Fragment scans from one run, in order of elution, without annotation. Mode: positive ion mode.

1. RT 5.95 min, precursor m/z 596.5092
mz	norm. int.
53.9649	0.053
57.0705	0.110
74.0970	1.000
143.0330	0.046
189.0327	0.044
196.8396	0.045
219.0742	0.090
219.0990	0.139
303.3358	0.069

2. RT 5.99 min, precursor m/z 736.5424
mz	norm. int.
57.0706	0.133
74.0970	1.000
89.9021	0.044
303.3177	0.066
495.2640	0.085
551.3260	0.067
634.3492	0.049

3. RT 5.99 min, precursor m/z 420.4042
mz	norm. int.
57.0706	0.149
71.0860	0.100
74.0970	1.000
149.0232	0.045
164.9725	0.041
171.1378	0.131
220.2427	0.071
220.2688	0.147
229.8699	0.052
293.0463	0.047
303.3368	0.050

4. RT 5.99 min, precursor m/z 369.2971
mz	norm. int.
193.9541	0.047
219.9787	0.158
220.0046	0.104
303.3249	0.060
369.2984	1.000

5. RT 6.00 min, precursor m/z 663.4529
mz	norm. int.
57.0706	0.151
101.0747	0.057
108.9988	0.059
192.9975	0.059
223.1011	0.091
223.1241	0.120
243.7870	0.058
327.0749	0.303
383.1411	0.388
439.2053	0.521
495.2658	1.000
551.3317	0.374

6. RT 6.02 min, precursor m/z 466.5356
mz	norm. int.
57.0705	0.154
71.0859	0.051
74.0971	0.085
160.9047	0.045
259.9542	0.050
466.5339	1.000

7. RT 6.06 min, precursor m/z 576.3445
mz	norm. int.
57.0704	0.103
74.0970	1.000
197.2144	0.042
220.2482	0.109
536.4578	0.042

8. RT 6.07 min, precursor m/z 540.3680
mz	norm. int.
57.0705	0.103
74.0970	1.000
133.1008	0.135
303.3238	0.040

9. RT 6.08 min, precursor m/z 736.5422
mz	norm. int.
57.0705	0.118
74.0970	1.000
383.1401	0.060
439.2042	0.070
495.2648	0.117
551.3297	0.066

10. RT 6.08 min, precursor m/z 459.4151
mz	norm. int.
57.0706	0.100
74.0970	1.000
303.3274	0.057

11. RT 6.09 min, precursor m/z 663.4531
mz	norm. int.
55.0280	0.042
57.0705	0.245
327.0777	0.451
383.1401	0.508
439.2030	0.605
495.2653	1.000
551.3271	0.347
607.3909	0.095

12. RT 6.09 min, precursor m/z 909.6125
mz	norm. int.
124.0871	1.000
223.1046	0.113
247.1663	0.122
741.1813	0.050
757.0054	0.055

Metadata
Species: Pseudomonas donghuensis
MS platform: Q Exactive HF
This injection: genotype: wild type; strain: SVBP6
Title: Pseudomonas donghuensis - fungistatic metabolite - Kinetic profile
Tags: Natural compounds, rhizobacteria, Membrane protein
